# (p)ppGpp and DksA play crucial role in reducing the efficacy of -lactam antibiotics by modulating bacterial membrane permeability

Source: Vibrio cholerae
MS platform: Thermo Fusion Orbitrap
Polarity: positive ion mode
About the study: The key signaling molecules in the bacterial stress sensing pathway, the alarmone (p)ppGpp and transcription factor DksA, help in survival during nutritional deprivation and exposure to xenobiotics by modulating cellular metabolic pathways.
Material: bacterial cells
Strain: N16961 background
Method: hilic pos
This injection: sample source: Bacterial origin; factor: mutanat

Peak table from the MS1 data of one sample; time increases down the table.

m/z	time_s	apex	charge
434.9841	449	3.0e4	-
348.9260	450	5.1e4	-
129.9569	450	3.5e4	-
226.9046	452	6.0e4	-
332.8948	452	5.8e4	-
142.9481	452	3.7e4	-
226.9305	452	2.9e4	-
146.9256	454	4.4e4	-
258.9358	454	2.3e4	-
310.8475	454	2.2e4	-
284.8891	454	2.1e4	-
180.9784	454	1.9e4	-
262.9815	454	1.9e4	-
348.8688	454	1.8e4	-
312.8922	454	1.5e4	-
348.8430	454	1.5e4	-
454.8331	454	1.3e4	-
220.9414	454	1.3e4	-
284.8633	454	1.3e4	-
392.8328	454	1.2e4	-
244.8708	454	1.1e4	-
396.8745	454	1.0e4	-
350.8349	454	9.9e3	-
286.8604	454	9.7e3	-
252.8899	454	9.5e3	-
476.8153	454	9.4e3	-
516.8336	454	8.6e3	-
538.8156	454	8.6e3	-
398.2416	454	6.4e3	-
308.8504	456	4.7e4	-
242.8786	456	3.9e4	-
186.1601	456	2.2e4	-
306.8582	456	1.8e4	-
202.8860	456	1.7e4	-
218.9174	456	1.7e4	-
282.8971	456	1.5e4	-
324.8816	456	1.4e4	-
414.8148	456	1.4e4	-
364.8170	456	1.2e4	-
244.8757	456	1.2e4	-
430.7888	456	1.1e4	-
268.9024	456	1.0e4	-
554.7894	456	9.5e3	-
470.8071	456	9.3e3	-
171.0216	456	8.0e3	-
512.7919	456	7.7e3	-
412.8484	456	7.4e3	-
496.8309	456	7.2e3	-
492.7888	456	7.1e3	-
246.8678	456	6.4e3	-
428.8094	456	4.7e3	-
131.1180	458	4.4e4	-
200.8939	458	3.5e4	-
300.8372	458	1.6e4	-
138.9383	458	1.6e4	-
260.8447	458	1.4e4	-
326.8218	458	1.3e4	-
366.8087	458	1.1e4	-
262.8418	458	1.0e4	-
408.8066	458	9.7e3	-
302.8343	458	9.5e3	-
296.3061	458	8.4e3	-
328.8661	458	6.0e3	-
574.8051	458	5.3e3	-
386.8248	458	4.7e3	-
266.8657	459	4.6e4	-
324.8244	459	2.9e4	-
348.0704	459	8.4e3	-
384.7802	459	7.5e3	-
268.8638	459	7.5e3	-
532.8076	459	7.1e3	-
148.6567	459	7.0e3	-
428.0368	459	6.8e3	-
302.8424	459	6.6e3	-
484.2543	459	6.2e3	-
466.7654	459	6.2e3	-
268.1041	459	5.8e3	-
528.7658	459	5.6e3	-
422.7755	459	5.4e3	-
446.7807	459	4.9e3	-
162.8995	461	2.7e4	-
399.1447	461	1.5e4	-
300.8631	461	1.3e4	-
382.7828	461	1.2e4	-
318.8084	461	1.1e4	-
318.8033	461	8.1e3	-
194.8729	461	7.4e3	-
247.1653	461	7.2e3	-
544.7398	461	5.3e3	-
506.7839	461	5.2e3	-
406.8275	461	5.2e3	-
114.0663	461	4.8e3	-
215.2230	463	1.9e4	-
202.1802	463	1.7e4	-
316.8112	463	1.7e4	-
98.9190	463	1.1e4	-
203.0855	463	9.3e3	-
260.8498	463	8.9e3	-
380.7908	463	8.0e3	-
364.8428	463	7.8e3	-
320.8005	463	7.7e3	-
570.7633	463	7.1e3	-
446.7626	463	5.9e3	-
360.8010	463	5.4e3	-
302.8604	463	4.7e3	-
442.7388	463	4.6e3	-
358.8216	463	4.6e3	-
258.8525	465	2.6e4	-
340.7983	465	1.9e4	-
332.7851	465	1.5e4	-
127.1231	465	1.5e4	-
366.8220	465	8.8e3	-
322.8322	465	7.3e3	-
486.7810	465	7.3e3	-
400.7543	465	6.7e3	-
402.7987	465	5.8e3	-
284.8378	465	5.8e3	-
338.7717	465	4.8e3	-
96.9219	466	2.7e4	-
276.8187	466	1.6e4	-
344.2657	466	1.1e4	-
270.8027	466	7.1e3	-
360.9780	466	6.4e3	-
356.8296	466	6.0e3	-
434.3127	466	5.7e3	-
458.7126	466	5.4e3	-
522.7579	466	5.2e3	-
354.1232	466	5.1e3	-
227.2230	466	4.8e3	-
112.8958	468	5.9e4	-
103.0755	468	5.7e4	-
180.9040	468	2.7e4	-
218.8600	468	1.5e4	-
278.8158	468	1.1e4	-
316.8370	468	1.1e4	-
336.7745	468	9.7e3	-
342.7959	468	8.6e3	-
148.0605	468	8.0e3	-
202.8920	468	6.9e3	-
374.7955	468	6.4e3	-
424.7807	468	6.1e3	-
586.7375	468	5.3e3	-
496.7340	468	5.2e3	-
315.2121	468	4.7e3	-
271.1307	470	1.2e4	-
334.7773	470	1.2e4	-
138.0663	470	1.0e4	-
350.7511	470	9.8e3	-
297.0583	470	9.4e3	-
414.7309	470	6.5e3	-
312.7952	470	6.5e3	-
298.8710	470	6.3e3	-
378.7723	470	5.6e3	-
552.6613	470	5.5e3	-
536.6871	470	5.4e3	-
474.6869	470	4.6e3	-
394.2895	472	2.3e4	-
163.0615	472	9.9e3	-
398.7569	472	9.0e3	-
238.8626	472	8.8e3	-
234.8913	472	8.5e3	-
141.1387	472	7.2e3	-
180.0881	472	6.9e3	-
268.8055	472	6.8e3	-
274.2741	472	5.6e3	-
380.8167	472	5.4e3	-
116.0529	472	5.4e3	-
434.7335	472	5.4e3	-
396.7648	472	5.3e3	-
518.7289	472	5.3e3	-
564.7554	472	4.6e3	-
282.8396	473	2.3e4	-
376.2595	473	1.7e4	1
358.9801	473	1.2e4	-
254.8365	473	1.1e4	-
111.0554	473	9.6e3	-
560.7136	473	6.5e3	-
502.7548	473	5.9e3	-
376.7750	473	5.7e3	-
410.7069	473	5.4e3	-
372.8035	473	4.8e3	-
274.8265	475	2.0e4	-
158.9220	475	1.5e4	-
216.8678	475	1.5e4	-
352.7484	475	1.2e4	-
276.8239	475	8.7e3	-
222.1125	475	8.4e3	-
354.7458	475	4.9e3	-
226.1591	475	4.6e3	-
171.1492	477	4.5e4	-
152.0918	477	2.6e4	-
292.7926	477	1.6e4	-
356.7722	477	1.3e4	-
83.0605	477	8.2e3	-
514.7052	477	5.8e3	-
318.8164	477	5.6e3	-
198.8760	477	5.4e3	-
452.7047	477	5.2e3	-
348.7591	479	9.3e3	-
212.8440	479	5.6e3	-
